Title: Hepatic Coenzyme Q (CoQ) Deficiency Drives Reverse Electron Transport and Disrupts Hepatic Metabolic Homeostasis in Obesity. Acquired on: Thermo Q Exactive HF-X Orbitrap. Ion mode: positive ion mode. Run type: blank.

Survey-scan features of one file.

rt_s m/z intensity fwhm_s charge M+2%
898 160.009 1.5e4 11 - -
898 94.066 1.2e4 19 - -
898 185.081 1.1e4 23 - -
898 152.127 1.1e4 17 - -
899 137.984 3.8e4 122 - -
899 276.196 3.0e4 165 - -
899 317.115 1.7e4 90 - -
899 126.092 1.5e4 65 - -
899 182.118 1.4e4 40 - -
899 388.343 1.4e4 11 - -
899 282.052 1.3e4 30 - -
899 233.202 1.3e4 18 - -
899 114.069 1.2e4 7 - -
900 138.092 1.6e4 105 - -
900 266.173 1.4e4 92 - -
900 303.903 1.2e4 79 - -
900 117.091 9.9e3 8 - -
902 164.007 3.0e4 40 - -
902 109.102 1.4e4 6 - -
903 252.940 1.9e4 71 - -
903 343.004 1.6e4 54 - -
903 190.958 1.3e4 15 - -
904 351.100 1.2e4 8 - -
906 302.103 1.3e4 44 - -
906 293.209 1.2e4 12 - -
906 101.060 1.0e4 14 - -
906 264.038 9.5e3 14 - -
907 250.942 2.2e4 28 - -
907 277.201 1.6e4 17 - -
907 352.909 1.6e4 141 - -
907 123.041 1.6e4 106 - -
907 200.005 1.3e4 44 - -
907 346.132 1.2e4 23 - -
907 200.201 1.1e4 22 - -
907 133.080 9.4e3 8 - -
909 410.852 1.7e4 63 - -
909 183.150 1.4e4 28 - -
909 114.069 1.3e4 35 - -
909 207.149 1.1e4 18 - -
909 245.045 1.1e4 18 - -
910 236.128 1.1e4 15 - -
911 426.883 2.0e4 108 - -
911 450.844 1.5e4 81 - -
911 234.197 1.1e4 10 - -
911 229.236 1.1e4 24 - -
913 304.937 1.7e4 43 - -
913 262.192 1.1e4 23 - -
916 210.110 1.0e4 11 - -
917 101.985 1.1e4 18 - -
917 401.174 1.0e4 10 - -
919 167.049 3.2e4 44 - -
919 520.334 1.2e4 14 - -
920 386.890 3.7e4 109 - -
920 182.024 3.3e4 81 - -
920 263.985 1.4e4 42 - -
921 154.005 3.5e4 105 - -
921 116.002 2.8e4 187 - -
921 241.156 2.2e4 25 - -
921 180.150 1.4e4 27 - -
923 99.971 4.2e4 57 - -
923 183.025 2.5e4 33 - -
923 181.974 2.1e4 100 - -
923 144.033 1.4e4 24 - -
924 176.983 2.1e4 39 - -
924 102.034 1.9e4 36 - -
924 175.986 1.5e4 26 - -
924 444.827 1.4e4 18 - -
925 139.972 4.3e4 17 - -
925 140.032 3.9e4 29 - -
925 281.921 2.7e4 23 - -
925 246.912 2.3e4 18 - -
925 80.989 2.1e4 24 - -
925 159.970 2.0e4 44 - -
925 222.055 1.7e4 86 - -
925 444.932 1.6e4 26 - -
925 94.066 1.5e4 25 - -
925 155.982 1.3e4 10 - -
925 242.175 1.3e4 14 - -
925 275.971 1.3e4 8 - -
925 338.863 1.3e4 17 - -
925 175.028 1.1e4 9 - -
927 215.950 4.0e4 18 - -
927 301.950 3.5e4 17 - -
927 189.074 3.5e4 422 - -
927 298.937 3.4e4 28 - -
927 299.971 3.2e4 18 - -
927 404.835 2.3e4 22 - -
927 256.926 2.3e4 46 - -
927 147.992 2.3e4 20 - -
927 252.144 2.2e4 118 - -
927 195.100 2.1e4 39 - -
927 204.901 2.0e4 28 - -
927 302.206 1.8e4 141 - -
927 321.940 1.8e4 7 - -
927 87.092 1.8e4 252 - -
927 240.181 1.7e4 32 - -
927 145.097 1.7e4 55 - -
927 454.947 1.6e4 8 - -
927 421.900 1.5e4 10 - -
927 319.961 1.4e4 15 - -
927 330.933 1.4e4 7 - -
927 273.992 1.4e4 10 - -
927 502.869 1.4e4 11 - -
927 225.145 1.2e4 7 - -
928 257.960 4.1e4 20 - -
928 204.016 3.9e4 18 - -
928 140.999 3.4e4 21 - -
928 321.953 2.9e4 28 - -
928 190.954 2.5e4 18 - -
928 438.916 2.4e4 15 - -
928 396.905 2.4e4 17 - -
928 274.976 2.3e4 22 - -
928 170.926 2.3e4 39 - -
928 278.106 2.2e4 209 - -
928 237.029 2.1e4 15 - -
928 297.953 2.0e4 24 - -
928 232.965 1.9e4 18 - -
928 142.998 1.8e4 17 - -
928 486.838 1.7e4 32 - -
928 254.947 1.7e4 22 - -
928 462.877 1.7e4 18 - -
928 302.196 1.7e4 43 - -
928 106.958 1.6e4 14 - -
928 196.918 1.5e4 22 - -
928 288.922 1.4e4 11 - -
928 231.981 1.4e4 15 - -
928 131.118 1.3e4 74 - -
928 130.098 1.3e4 7 - -
928 126.092 1.2e4 11 - -
928 496.957 1.1e4 10 - -
930 279.942 4.3e4 64 - -
930 184.046 4.1e4 19 - -
930 219.018 4.0e4 12 - -
930 378.961 3.2e4 24 - -
930 402.922 2.7e4 108 - -
930 182.026 2.5e4 29 - -
930 201.019 2.1e4 18 - -
930 256.976 1.9e4 15 - -
930 420.866 1.9e4 24 - -
930 213.153 1.8e4 85 - -
930 395.196 1.5e4 20 - -
930 209.102 1.5e4 17 - -
930 115.123 1.4e4 34 - -
930 202.056 1.3e4 21 - -
930 135.102 1.3e4 11 - -
930 211.192 1.2e4 11 - -
930 182.165 1.1e4 25 - -
931 157.029 3.9e4 25 - -
931 259.939 3.8e4 22 - -
931 420.971 3.3e4 14 - -
931 195.018 3.3e4 32 - -
931 344.985 3.3e4 15 - -
931 156.979 3.1e4 88 - -
931 303.929 2.8e4 22 - -
931 166.087 2.8e4 566 - -
931 212.936 2.7e4 85 - -
931 144.951 2.7e4 113 - -
931 115.087 2.6e4 123 - -
931 95.086 2.3e4 153 - -
931 132.102 2.1e4 16 - -
931 146.165 2.0e4 23 - -
931 226.180 1.9e4 151 - -
931 72.082 1.9e4 119 - -
931 70.066 1.8e4 120 - -
931 148.097 1.6e4 34 - -
931 169.086 1.5e4 42 - -
931 232.062 1.3e4 71 - -
931 118.123 1.2e4 48 - -
931 158.081 1.2e4 27 - -
933 174.113 4.3e4 18 - -
933 128.071 4.2e4 147 - -
933 159.008 3.4e4 179 - -
933 86.061 3.3e4 151 - -
933 189.058 2.3e4 103 - -
933 210.080 2.3e4 31 - -
933 190.108 1.9e4 162 - -
933 127.076 1.9e4 182 - -
933 224.128 1.6e4 159 - -
933 325.144 1.6e4 163 - -
933 120.983 1.6e4 25 - -
933 147.013 1.2e4 20 - -
933 141.066 1.2e4 37 - -
934 155.070 3.7e4 171 - -
934 194.103 3.3e4 16 - -
934 255.182 2.6e4 8 - -
934 157.134 2.4e4 350 - -
934 145.014 2.4e4 31 - -
934 266.106 1.9e4 146 - -
934 572.236 1.8e4 95 - -
934 310.132 1.8e4 77 - -
934 643.273 1.5e4 14 - -
934 316.083 1.1e4 8 - -
934 401.174 1.1e4 10 - -
935 297.023 3.3e4 113 - -
935 97.065 2.3e4 28 - -
935 90.056 1.8e4 33 - -
935 454.162 1.1e4 7 - -
935 474.188 9.5e3 16 - -
937 330.098 4.1e4 111 - -
937 116.071 2.9e4 151 - -
937 364.142 1.9e4 124 - -
937 107.086 1.4e4 25 - -
937 363.164 1.3e4 65 - -
937 274.942 1.2e4 11 - -
937 114.055 1.1e4 22 - -
938 235.061 3.6e4 169 - -
938 408.180 2.1e4 27 - -
938 138.055 2.0e4 332 - -
938 248.095 1.2e4 16 - -
938 168.102 1.1e4 10 - -
939 457.162 2.5e4 158 - -
939 154.086 1.7e4 127 - -
941 243.134 4.2e4 87 - -
941 182.081 2.2e4 46 - -
941 528.199 1.9e4 98 - -
941 346.132 1.8e4 105 - -
941 101.060 1.6e4 161 - -
942 501.199 4.0e4 103 - -
942 226.108 2.5e4 63 - -
942 344.114 1.7e4 72 - -
942 399.347 1.6e4 407 - -
942 138.092 1.4e4 45 - -
942 227.176 1.1e4 22 - -
944 282.052 3.0e4 108 - -
944 334.138 2.6e4 162 - -
944 332.114 1.4e4 18 - -
944 95.061 1.4e4 130 - -
944 201.056 1.2e4 12 - -
944 110.097 9.1e3 8 - -
945 279.012 1.9e4 134 - -
945 188.092 1.8e4 173 - -
945 142.087 1.5e4 135 - -
945 202.108 1.2e4 30 - -
946 291.087 1.2e4 39 - -
946 97.040 1.1e4 29 - -
946 131.071 1.1e4 16 - -
948 114.114 1.9e4 52 - -
948 147.113 1.4e4 104 - -
948 136.076 1.1e4 16 - -
949 116.962 1.3e4 19 - -
949 99.045 1.1e4 12 - -
950 431.165 1.7e4 146 - -
952 403.151 1.8e4 172 - -
952 116.096 1.3e4 42 - -
952 123.081 1.2e4 14 - -
952 207.150 8.6e3 14 - -
953 96.081 3.2e4 362 - -
953 132.965 3.2e4 161 - -
953 123.117 1.6e4 106 - -
953 170.129 1.6e4 81 - -
953 324.148 1.1e4 27 - -
954 191.074 2.2e4 142 - -
954 265.035 2.0e4 106 - -
954 124.076 1.3e4 39 - -
954 599.236 9.3e3 8 - -
956 146.081 1.7e4 63 - -
956 186.186 1.3e4 43 - -
957 172.097 3.9e4 226 - -
957 283.045 3.6e4 102 - -
957 167.107 1.8e4 156 - -
957 360.026 1.2e4 10 - -
957 274.942 1.2e4 23 - -
957 143.071 1.1e4 8 - -
958 136.062 3.7e4 364 - -
958 341.015 3.3e4 76 - -
958 264.038 2.9e4 118 - -
958 292.127 1.9e4 174 - -
958 286.217 1.4e4 16 - -
958 224.045 1.4e4 28 - -
958 223.117 1.3e4 14 - -
958 318.959 1.3e4 19 - -
958 101.072 1.1e4 20 - -
958 186.113 1.1e4 22 - -
960 156.077 2.7e4 92 - -
960 275.095 1.8e4 133 - -
960 211.170 1.6e4 15 - -
960 143.082 1.4e4 66 - -
960 199.108 1.3e4 30 - -
960 253.239 1.2e4 14 - -
960 94.066 1.2e4 30 - -
960 84.045 1.1e4 31 - -
961 185.118 1.4e4 65 - -
961 242.175 1.3e4 27 - -
961 200.005 1.3e4 35 - -
961 200.009 1.2e4 51 - -
963 316.905 2.9e4 141 - -
963 286.072 1.4e4 14 - -
964 401.135 1.0e4 12 - -
964 79.055 1.0e4 14 - -
964 255.232 9.1e3 19 - -
965 157.123 3.1e4 151 - -
967 100.076 4.1e4 187 - -
967 241.105 2.0e4 165 - -
967 110.072 1.0e4 25 - -
968 241.006 2.9e4 132 - -
968 72.045 1.5e4 35 - -
968 336.153 1.3e4 50 - -
968 164.007 1.3e4 35 - -
968 300.885 1.0e4 6 - -
968 401.174 1.0e4 9 - -
968 350.897 1.0e4 12 - -
969 130.087 2.8e4 166 - -
970 159.113 2.4e4 201 - -
970 215.950 1.4e4 95 - -
970 253.141 1.1e4 15 - -
970 237.011 1.1e4 35 - -
972 360.129 2.3e4 167 - -
972 165.022 1.7e4 135 - -
972 123.081 1.2e4 47 - -
972 228.090 1.2e4 22 - -
973 89.080 4.3e4 187 - -
973 222.074 1.3e4 6 - -
975 216.036 2.0e4 139 - -
975 183.102 1.7e4 173 - -
975 211.192 1.4e4 46 - -
975 151.087 1.2e4 16 - -
975 217.051 1.2e4 13 - -
975 290.906 1.1e4 9 - -
975 236.128 1.1e4 18 - -
975 361.023 9.4e3 7 - -
976 89.072 3.7e4 641 - -
976 114.114 1.9e4 25 - -
976 153.074 1.0e4 8 - -
977 264.041 1.8e4 92 - -
977 135.102 1.5e4 136 - -
977 276.929 1.0e4 16 - -
979 317.978 2.7e4 132 - -
979 96.045 1.3e4 44 - -
979 111.081 1.1e4 11 - -
979 131.118 1.0e4 8 - -
979 175.972 8.8e3 12 - -
980 210.074 2.5e4 171 - -
980 176.983 1.5e4 52 - -
980 332.114 1.2e4 23 - -
980 349.075 1.2e4 31 - -
981 200.059 1.6e4 160 - -
981 302.103 1.5e4 69 - -
981 275.928 1.5e4 66 - -
981 240.919 1.4e4 66 - -
981 133.076 1.4e4 31 - -
981 172.146 1.0e4 20 - -
981 80.989 8.4e3 16 - -
984 252.123 1.4e4 177 - -
984 172.133 1.4e4 54 - -
984 242.175 1.3e4 23 - -
984 183.150 1.1e4 12 - -
985 277.072 2.4e4 187 - -
985 125.071 1.6e4 155 - -
985 211.170 1.2e4 23 - -
985 195.173 1.2e4 33 - -
985 382.301 1.2e4 20 - -
985 318.959 1.2e4 19 - -
987 302.206 1.4e4 30 - -
987 316.083 1.3e4 161 - -
987 275.932 1.1e4 15 - -
988 145.014 1.2e4 19 - -
988 161.165 1.1e4 20 - -
988 145.097 1.0e4 15 - -
988 169.086 1.0e4 16 - -
989 303.087 2.3e4 350 - -
989 200.005 1.3e4 16 - -
989 153.091 1.2e4 47 - -
989 116.096 1.2e4 35 - -
989 102.056 1.2e4 31 - -
991 119.086 4.1e4 158 - -
991 221.090 2.3e4 187 - -
991 239.128 2.2e4 151 - -
991 85.052 2.1e4 140 - -
991 185.081 1.8e4 159 - -
991 183.025 1.5e4 37 - -
991 98.061 1.4e4 54 - -
991 181.084 1.4e4 43 - -
991 212.165 1.2e4 67 - -
992 272.186 1.2e4 24 - -
992 118.123 1.0e4 16 - -
994 300.885 1.2e4 15 - -
994 186.185 1.1e4 8 - -
995 124.059 1.9e4 161 - -
995 114.069 1.8e4 16 - -
995 170.081 1.5e4 46 - -
995 96.045 1.3e4 8 - -
995 94.066 1.2e4 12 - -
995 148.096 8.9e3 22 - -
996 253.239 1.6e4 18 - -
996 306.161 1.1e4 17 - -
997 163.112 2.0e4 179 - -
997 115.089 2.0e4 186 - -
997 281.921 1.9e4 121 - -
997 298.968 1.7e4 130 - -
997 131.118 1.2e4 71 - -
997 272.941 1.2e4 8 - -
997 346.233 1.1e4 9 - -
997 401.174 1.0e4 24 - -
997 139.076 9.4e3 9 - -
999 141.091 1.5e4 83 - -
999 302.196 1.1e4 24 - -
999 197.079 1.1e4 52 - -
1000 133.080 1.5e4 9 - -
1000 222.074 1.3e4 38 - -
1000 378.960 1.3e4 46 - -
